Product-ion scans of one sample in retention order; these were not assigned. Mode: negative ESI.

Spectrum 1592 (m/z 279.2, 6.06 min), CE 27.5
261.2 [999]
262.2 [107]
279.2 [60]
259.3 [22]
243.2 [22]

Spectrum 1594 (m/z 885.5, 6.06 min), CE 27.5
581.3 [999]
419.3 [571]
283.2 [503]
599.4 [287]
582.3 [249]
303.2 [216]
601.3 [169]
297.0 [120]
420.2 [97]
284.4 [92]
600.4 [59]
439.1 [56]
437.4 [52]
602.4 [52]

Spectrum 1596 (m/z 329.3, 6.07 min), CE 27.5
285.2 [999]
311.2 [146]
231.1 [80]
286.3 [50]
251.3 [27]
312.3 [26]

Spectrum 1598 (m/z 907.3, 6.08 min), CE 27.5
581.4 [999]
601.3 [844]
621.4 [90]
315.1 [24]

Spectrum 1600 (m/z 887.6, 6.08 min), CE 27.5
581.4 [999]
419.2 [610]
283.3 [475]
582.3 [307]
599.3 [249]
601.3 [215]
303.2 [140]
420.2 [130]
284.2 [103]
297.1 [89]
439.1 [78]
602.3 [76]
600.4 [67]
583.4 [57]

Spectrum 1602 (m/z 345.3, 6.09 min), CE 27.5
313.3 [999]
314.3 [190]
331.3 [58]

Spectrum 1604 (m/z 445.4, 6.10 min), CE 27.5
313.3 [999]
415.3 [322]
314.3 [208]
427.4 [125]
416.4 [110]
191.0 [95]
295.2 [45]
428.4 [42]
331.3 [36]

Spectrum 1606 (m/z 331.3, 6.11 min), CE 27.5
313.3 [999]
314.3 [228]
331.3 [45]

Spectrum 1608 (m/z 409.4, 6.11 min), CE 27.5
335.2 [999]
336.2 [220]
391.3 [158]
392.3 [43]
349.4 [42]
352.3 [35]

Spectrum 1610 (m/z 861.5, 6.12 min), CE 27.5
581.3 [999]
419.3 [738]
283.2 [655]
582.4 [250]
599.3 [193]
577.3 [175]
279.2 [172]
297.0 [131]
420.2 [126]
415.2 [100]
241.1 [87]
284.2 [73]
579.4 [73]
600.4 [55]

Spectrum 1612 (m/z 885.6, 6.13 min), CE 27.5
581.4 [999]
419.2 [572]
283.2 [565]
599.4 [279]
582.3 [248]
601.4 [164]
303.3 [154]
297.1 [112]
284.4 [90]
420.3 [80]
600.5 [68]
439.4 [50]
577.3 [34]
602.4 [30]

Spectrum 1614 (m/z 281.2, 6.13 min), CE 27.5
263.3 [999]
281.3 [679]
262.3 [475]
249.2 [180]
264.3 [135]
238.2 [91]
250.9 [89]
266.1 [78]
261.6 [77]
209.1 [68]
224.3 [67]
169.0 [65]
208.1 [52]
239.8 [42]

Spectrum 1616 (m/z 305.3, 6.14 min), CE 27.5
261.3 [999]
287.3 [419]
260.5 [122]
303.2 [91]
277.1 [82]
286.2 [80]
285.2 [68]
288.2 [55]
207.3 [55]
262.3 [27]
219.1 [22]

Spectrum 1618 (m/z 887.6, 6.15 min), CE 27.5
581.4 [999]
419.2 [697]
283.2 [536]
582.4 [274]
599.4 [250]
601.3 [235]
303.2 [191]
420.2 [153]
297.1 [97]
284.3 [84]
439.2 [82]
600.4 [66]
602.3 [61]
437.4 [49]

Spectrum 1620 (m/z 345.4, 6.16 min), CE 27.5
313.3 [999]
314.3 [222]
331.3 [52]

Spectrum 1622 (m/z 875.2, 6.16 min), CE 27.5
741.6 [999]
742.6 [537]
743.8 [218]

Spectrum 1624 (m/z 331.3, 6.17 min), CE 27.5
313.3 [999]
314.3 [231]
331.3 [45]

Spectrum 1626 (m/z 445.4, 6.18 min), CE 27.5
313.3 [999]
415.3 [317]
314.3 [212]
427.4 [134]
416.4 [105]
191.0 [95]
428.4 [53]
331.3 [41]
295.3 [40]

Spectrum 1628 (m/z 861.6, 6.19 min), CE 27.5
581.3 [999]
283.3 [671]
419.3 [625]
577.3 [275]
599.3 [227]
279.2 [172]
582.4 [166]
297.1 [108]
420.4 [103]
284.3 [78]
241.1 [72]
415.3 [68]
600.4 [54]
578.3 [49]

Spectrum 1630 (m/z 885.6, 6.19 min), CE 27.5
581.3 [999]
577.3 [381]
419.2 [303]
283.3 [261]
582.4 [227]
599.3 [169]
578.4 [122]
303.3 [113]
601.4 [73]
296.9 [62]
284.5 [49]
420.3 [44]
600.5 [40]
579.4 [28]

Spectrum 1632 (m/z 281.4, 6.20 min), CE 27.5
263.2 [999]
281.3 [607]
262.4 [120]
249.3 [109]
223.2 [62]
237.0 [60]
264.4 [56]
181.8 [47]
238.2 [42]
236.1 [37]
219.4 [29]
98.1 [26]
234.6 [24]
197.0 [20]

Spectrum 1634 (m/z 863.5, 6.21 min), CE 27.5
581.3 [999]
419.2 [603]
283.2 [548]
582.4 [258]
599.3 [213]
577.3 [184]
279.2 [134]
420.3 [128]
297.0 [118]
415.2 [107]
284.3 [99]
583.5 [57]
241.1 [54]
578.3 [45]

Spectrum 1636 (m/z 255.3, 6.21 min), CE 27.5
255.2 [999]
237.2 [114]
238.0 [29]
210.1 [16]
211.1 [11]
171.2 [10]
241.1 [9]
113.1 [8]
212.0 [7]
192.9 [7]
239.2 [6]
154.8 [5]

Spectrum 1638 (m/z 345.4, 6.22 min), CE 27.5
313.4 [999]
314.3 [138]
331.3 [35]

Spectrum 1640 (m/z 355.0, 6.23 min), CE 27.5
310.8 [999]
337.1 [685]
311.5 [513]
295.1 [409]
325.3 [391]
309.3 [389]
334.9 [269]
293.1 [251]
266.8 [247]
281.5 [191]
307.5 [177]
265.3 [172]
328.5 [171]
323.3 [165]

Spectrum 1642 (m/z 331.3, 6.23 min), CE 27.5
313.3 [999]
314.3 [237]
331.3 [45]

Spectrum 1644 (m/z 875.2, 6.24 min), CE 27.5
741.7 [999]
742.7 [595]
743.7 [251]
814.9 [30]
728.7 [25]

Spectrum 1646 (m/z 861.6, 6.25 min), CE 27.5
581.3 [999]
419.3 [595]
283.2 [581]
599.3 [246]
279.2 [177]
582.3 [174]
577.4 [168]
297.1 [115]
284.3 [98]
420.3 [80]
241.2 [70]
415.1 [68]
600.5 [49]
578.4 [35]

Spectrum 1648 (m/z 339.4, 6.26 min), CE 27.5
321.4 [999]
183.0 [831]
294.2 [317]
295.2 [253]
339.4 [252]
322.2 [216]
292.4 [166]
280.4 [145]
208.4 [124]
278.9 [119]
169.4 [106]
189.1 [95]
306.9 [93]
312.4 [88]

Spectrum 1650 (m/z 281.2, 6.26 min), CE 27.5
263.2 [999]
281.3 [778]
261.8 [340]
262.5 [327]
225.1 [259]
236.2 [236]
193.1 [205]
248.0 [203]
264.2 [167]
236.9 [161]
240.9 [115]
136.9 [108]
149.1 [102]
96.8 [94]

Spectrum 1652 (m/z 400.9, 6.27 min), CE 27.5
400.9 [999]
295.0 [794]
296.0 [42]

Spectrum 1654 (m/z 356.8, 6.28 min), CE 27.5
295.0 [999]
312.2 [505]
313.0 [423]
310.9 [130]
338.0 [67]
224.1 [21]
337.1 [20]

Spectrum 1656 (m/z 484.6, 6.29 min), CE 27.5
440.9 [999]
378.9 [35]
461.8 [34]
441.9 [28]
462.9 [26]
461.1 [25]
379.9 [22]
459.0 [21]

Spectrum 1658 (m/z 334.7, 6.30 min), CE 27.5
295.0 [999]

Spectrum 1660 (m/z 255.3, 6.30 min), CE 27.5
255.3 [999]
237.0 [410]
222.1 [111]
211.0 [93]
184.0 [91]
193.1 [75]
234.3 [70]
164.9 [69]
224.0 [60]
179.1 [57]
198.2 [54]
227.1 [49]
208.0 [45]
120.8 [42]

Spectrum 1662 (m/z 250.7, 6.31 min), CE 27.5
206.9 [999]
188.9 [450]
206.2 [391]
235.3 [214]
233.0 [165]
178.9 [155]
137.1 [130]
187.1 [67]
208.0 [64]
175.7 [58]
240.5 [58]
194.2 [55]
234.2 [52]
221.2 [42]

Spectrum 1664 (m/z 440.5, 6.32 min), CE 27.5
400.9 [999]
394.9 [492]
412.9 [160]
430.9 [134]
395.9 [114]
378.5 [94]
417.7 [92]
397.0 [88]
422.9 [79]
438.9 [72]
418.8 [64]
440.1 [56]
335.0 [32]
402.0 [31]

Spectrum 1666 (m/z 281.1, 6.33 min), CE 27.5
236.9 [999]
262.7 [504]
263.4 [319]
281.4 [123]
242.0 [110]
254.9 [86]
150.1 [68]
264.4 [51]
171.1 [50]
238.1 [45]
81.0 [43]
258.8 [40]
261.0 [38]
93.1 [37]

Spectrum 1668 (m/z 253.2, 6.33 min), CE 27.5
235.0 [999]
253.2 [741]
209.0 [257]
190.8 [151]
233.8 [120]
235.9 [104]
222.0 [87]
179.2 [63]
210.1 [59]
193.1 [56]
217.3 [56]
240.0 [51]
210.7 [51]
208.0 [48]

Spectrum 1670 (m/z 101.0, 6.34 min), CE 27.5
100.9 [999]
57.0 [156]
73.0 [12]
58.0 [10]

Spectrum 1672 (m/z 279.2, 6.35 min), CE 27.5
234.8 [999]
260.9 [446]
269.8 [60]
262.2 [57]
247.1 [29]
259.7 [25]
256.6 [24]
233.2 [24]
258.6 [24]
250.1 [21]

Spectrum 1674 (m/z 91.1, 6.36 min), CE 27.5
91.1 [999]
70.9 [57]
59.0 [32]
88.8 [25]
75.0 [8]

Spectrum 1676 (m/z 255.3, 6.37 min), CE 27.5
236.9 [999]
255.1 [311]
211.0 [89]
238.0 [51]
235.9 [49]
241.4 [35]
222.9 [35]

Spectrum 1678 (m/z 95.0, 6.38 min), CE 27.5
94.9 [999]

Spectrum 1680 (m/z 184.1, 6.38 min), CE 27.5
139.0 [999]
164.9 [764]
88.9 [489]
166.0 [191]
101.0 [152]
141.1 [125]
157.0 [111]
97.1 [101]
184.1 [71]
155.2 [63]
135.1 [62]
122.9 [57]
118.7 [56]
69.1 [55]

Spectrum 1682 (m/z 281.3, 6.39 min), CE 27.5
263.0 [999]
237.0 [850]
281.1 [766]
271.8 [312]
262.2 [291]
240.9 [204]
260.0 [157]
270.8 [157]
264.3 [148]
223.2 [147]
234.9 [100]
179.1 [98]
258.8 [93]
254.9 [87]

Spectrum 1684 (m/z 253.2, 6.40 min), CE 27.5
235.0 [999]
253.1 [292]
234.2 [136]
208.4 [83]
235.8 [67]
209.1 [66]
222.9 [49]
220.6 [48]
121.1 [47]
231.1 [43]
182.2 [24]
241.1 [21]

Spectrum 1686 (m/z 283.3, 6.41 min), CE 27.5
265.1 [999]
239.0 [706]
266.1 [450]
274.0 [400]
283.2 [377]
275.1 [372]
263.7 [190]
260.0 [167]
260.9 [153]
242.8 [97]
240.0 [92]
245.9 [88]
237.3 [85]
238.2 [85]

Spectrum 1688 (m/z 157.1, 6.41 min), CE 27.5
157.0 [999]
112.9 [87]
139.1 [46]
116.8 [25]
111.1 [20]
114.0 [12]
140.2 [10]
99.0 [9]
127.1 [9]
86.0 [7]
119.9 [6]
138.2 [6]

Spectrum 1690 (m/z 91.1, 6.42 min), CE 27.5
90.9 [999]
70.9 [55]
58.9 [37]
88.9 [30]

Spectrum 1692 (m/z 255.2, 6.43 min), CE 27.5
236.9 [999]
254.9 [161]
236.2 [81]
211.0 [42]
237.8 [28]
245.4 [22]

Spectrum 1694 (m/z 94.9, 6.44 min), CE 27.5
94.9 [999]

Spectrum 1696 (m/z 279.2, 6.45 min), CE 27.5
261.0 [999]
234.9 [864]
269.7 [213]
271.0 [151]
260.1 [137]
256.5 [84]
264.0 [47]
257.8 [47]
251.2 [40]
180.3 [37]
268.8 [34]
262.2 [31]
233.4 [30]
247.8 [29]

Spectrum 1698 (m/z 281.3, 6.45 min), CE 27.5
263.0 [999]
281.1 [726]
271.9 [622]
264.1 [321]
270.9 [307]
237.1 [281]
275.7 [281]
262.1 [198]
238.7 [168]
259.7 [163]
238.0 [141]
273.0 [130]
236.3 [105]
258.8 [99]

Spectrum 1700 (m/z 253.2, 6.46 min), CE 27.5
234.9 [999]
253.0 [260]
236.0 [144]
233.8 [106]
244.9 [93]
208.7 [79]
244.0 [53]
243.3 [29]

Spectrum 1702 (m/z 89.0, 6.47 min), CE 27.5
89.0 [999]
87.9 [64]

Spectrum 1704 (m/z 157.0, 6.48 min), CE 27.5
157.0 [999]
139.1 [67]
113.1 [60]
111.1 [13]
98.9 [13]
125.0 [7]
71.0 [6]
148.9 [6]

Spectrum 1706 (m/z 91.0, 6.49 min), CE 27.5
90.9 [999]
71.0 [58]
59.1 [38]
88.9 [31]

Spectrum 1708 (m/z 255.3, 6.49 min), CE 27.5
236.9 [999]
255.2 [230]
237.9 [149]
235.9 [130]
245.8 [112]
246.8 [71]
233.5 [28]

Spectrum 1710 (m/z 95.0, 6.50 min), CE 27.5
95.0 [999]
94.2 [83]

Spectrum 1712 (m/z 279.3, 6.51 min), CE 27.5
261.0 [999]
235.0 [852]
269.8 [324]
278.9 [285]
270.5 [208]
262.1 [194]
235.8 [162]
256.9 [157]
247.1 [77]
256.1 [65]
247.9 [51]
265.8 [48]
220.1 [45]
251.3 [41]

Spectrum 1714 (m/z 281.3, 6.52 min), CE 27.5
263.1 [999]
281.0 [815]
271.4 [649]
259.0 [539]
262.1 [455]
272.1 [452]
272.9 [431]
237.1 [385]
264.9 [149]
176.1 [123]
249.7 [114]
251.0 [109]
267.9 [108]
223.0 [99]

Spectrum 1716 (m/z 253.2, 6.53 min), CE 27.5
234.9 [999]
253.1 [296]
234.1 [132]
209.0 [128]
235.8 [77]
244.7 [61]
239.9 [55]
230.2 [48]
240.9 [48]
181.3 [47]
208.2 [30]
118.8 [24]
195.1 [22]

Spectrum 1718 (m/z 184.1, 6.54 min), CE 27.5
139.0 [999]
165.0 [437]
89.1 [333]
109.1 [262]
101.1 [223]
124.9 [193]
141.1 [172]
140.0 [142]
121.0 [135]
151.0 [126]
184.1 [119]
97.1 [96]
156.4 [94]
167.0 [86]

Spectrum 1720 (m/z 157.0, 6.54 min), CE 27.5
157.2 [999]
139.0 [95]
113.0 [70]
112.2 [42]
111.1 [32]
100.8 [26]
137.9 [26]
129.0 [11]
140.3 [10]
99.1 [8]
97.0 [7]
128.1 [7]

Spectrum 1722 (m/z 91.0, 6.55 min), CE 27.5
90.9 [999]
71.0 [71]
58.9 [32]
89.1 [26]

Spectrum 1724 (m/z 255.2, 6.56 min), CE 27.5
236.9 [999]
255.2 [238]
246.1 [136]
235.8 [130]
247.0 [68]
210.9 [51]
245.1 [38]
212.1 [34]
237.8 [27]
193.4 [23]
225.0 [21]

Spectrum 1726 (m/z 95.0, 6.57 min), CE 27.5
94.8 [999]
64.9 [2]

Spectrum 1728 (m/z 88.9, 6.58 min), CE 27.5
89.0 [999]
88.0 [28]

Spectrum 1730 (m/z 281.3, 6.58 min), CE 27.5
263.0 [999]
272.1 [903]
273.0 [503]
237.1 [307]
219.0 [234]
258.7 [206]
233.9 [203]
153.9 [162]
263.8 [135]
221.2 [133]
261.1 [93]
207.8 [86]
267.3 [85]
259.8 [84]

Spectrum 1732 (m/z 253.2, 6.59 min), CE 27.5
234.8 [999]
253.0 [204]
235.9 [104]
230.9 [55]
245.0 [44]
181.2 [43]
244.2 [35]
198.2 [32]
167.1 [30]
191.2 [27]

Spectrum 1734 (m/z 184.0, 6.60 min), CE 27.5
139.0 [999]
165.1 [767]
88.9 [378]
155.1 [219]
154.0 [168]
123.8 [157]
166.0 [153]
97.1 [128]
141.1 [127]
101.1 [116]
69.0 [116]
135.2 [111]
167.1 [110]
86.8 [98]

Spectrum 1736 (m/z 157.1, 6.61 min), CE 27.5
157.1 [999]
112.9 [118]
139.1 [86]
138.5 [34]
100.8 [26]
111.1 [14]
71.1 [12]
98.9 [10]
147.0 [10]
112.0 [8]
140.0 [8]
114.9 [7]
141.0 [5]
114.1 [5]

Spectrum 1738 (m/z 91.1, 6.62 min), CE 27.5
91.0 [999]
71.0 [76]
58.9 [44]
89.0 [27]

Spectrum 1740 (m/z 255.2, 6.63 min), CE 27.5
237.0 [999]
255.1 [374]
246.1 [305]
235.9 [141]
211.0 [97]
247.0 [40]
179.2 [27]
238.0 [25]
231.9 [22]

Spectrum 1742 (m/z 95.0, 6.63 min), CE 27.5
95.0 [999]
94.2 [102]

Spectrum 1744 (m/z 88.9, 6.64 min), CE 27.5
89.1 [999]
71.1 [7]

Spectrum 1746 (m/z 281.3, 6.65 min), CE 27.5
271.7 [999]
263.0 [834]
281.4 [638]
262.2 [505]
258.3 [481]
259.0 [290]
236.3 [286]
259.9 [276]
237.8 [178]
272.4 [123]
237.0 [119]
240.2 [86]
263.9 [83]
239.2 [72]

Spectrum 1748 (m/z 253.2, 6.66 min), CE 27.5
235.0 [999]
234.0 [210]
236.0 [145]
253.3 [134]
243.2 [129]
244.2 [70]
209.4 [62]
244.8 [50]
231.0 [41]
160.7 [37]
239.6 [34]
226.0 [32]
230.1 [29]
232.0 [22]

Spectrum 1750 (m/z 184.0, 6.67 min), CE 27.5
139.0 [999]
88.9 [934]
165.0 [870]
166.0 [295]
140.4 [245]
109.1 [210]
141.2 [190]
167.0 [165]
111.3 [163]
100.9 [152]
96.8 [152]
126.0 [95]
155.1 [92]
101.9 [89]

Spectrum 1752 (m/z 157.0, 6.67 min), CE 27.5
157.1 [999]
113.0 [56]
139.0 [40]
111.7 [20]
101.0 [20]
110.8 [13]
99.1 [8]
87.0 [7]
142.1 [7]
71.0 [7]
138.1 [6]
114.1 [6]

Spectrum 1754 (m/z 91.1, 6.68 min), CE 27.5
90.9 [999]
70.9 [68]
58.9 [62]
89.0 [38]
74.9 [7]

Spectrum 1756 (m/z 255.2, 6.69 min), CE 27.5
236.9 [999]
255.2 [454]
245.7 [414]
236.0 [280]
246.8 [244]
232.8 [140]
238.0 [102]
223.9 [50]
233.8 [47]
125.1 [41]
211.2 [39]
100.9 [37]
193.1 [28]
154.1 [25]

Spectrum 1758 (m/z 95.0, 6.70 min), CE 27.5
94.9 [999]
94.1 [81]

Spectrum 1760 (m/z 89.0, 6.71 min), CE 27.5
88.9 [999]
88.0 [103]

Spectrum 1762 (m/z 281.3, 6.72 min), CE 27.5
271.8 [999]
262.9 [889]
258.8 [787]
272.7 [495]
236.9 [425]
254.7 [385]
281.1 [297]
263.9 [222]
235.9 [208]
267.8 [106]
238.1 [99]
205.0 [97]
224.7 [78]
189.9 [73]

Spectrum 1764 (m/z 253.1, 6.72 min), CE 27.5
235.0 [999]
234.0 [260]
253.2 [217]
243.7 [210]
230.2 [208]
208.9 [145]
244.9 [143]
235.9 [131]
231.1 [100]
221.7 [55]
164.8 [45]
232.0 [41]
118.8 [31]
149.0 [25]

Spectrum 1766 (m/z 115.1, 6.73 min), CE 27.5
114.9 [999]
70.9 [18]
96.9 [8]

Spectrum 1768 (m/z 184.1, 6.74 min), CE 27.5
139.1 [999]
165.0 [676]
89.0 [471]
166.0 [272]
140.1 [202]
109.1 [178]
155.0 [162]
156.1 [161]
160.9 [144]
56.9 [140]
125.0 [126]
97.0 [117]
167.2 [110]
141.0 [103]

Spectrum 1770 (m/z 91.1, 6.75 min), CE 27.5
91.0 [999]
71.0 [81]
59.0 [50]
89.0 [28]

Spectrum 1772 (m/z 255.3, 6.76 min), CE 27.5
237.0 [999]
255.2 [846]
246.1 [540]
236.0 [330]
234.0 [240]
247.0 [217]
245.0 [204]
232.7 [179]
212.0 [177]
231.8 [117]
218.5 [98]
211.1 [62]
167.1 [62]
241.9 [55]

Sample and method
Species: Rattus norvegicus
MS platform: Thermo Q Exactive Orbitrap
Preparation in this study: Brain hemisphere flash frozen in liquid nitrogen; reversed phase ACE Excel 2 C18-PFP column (100 x 2.1 mm, 2 um); Thermo Q Exactive Orbitrap, positive and negative modes.
Study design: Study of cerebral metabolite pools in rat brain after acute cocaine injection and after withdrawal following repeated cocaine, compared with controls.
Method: negative mode, reversed phase C18-PFP
Material: brain tissue
Sample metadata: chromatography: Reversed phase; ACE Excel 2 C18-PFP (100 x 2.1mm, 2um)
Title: Cocaine administration and withdrawal
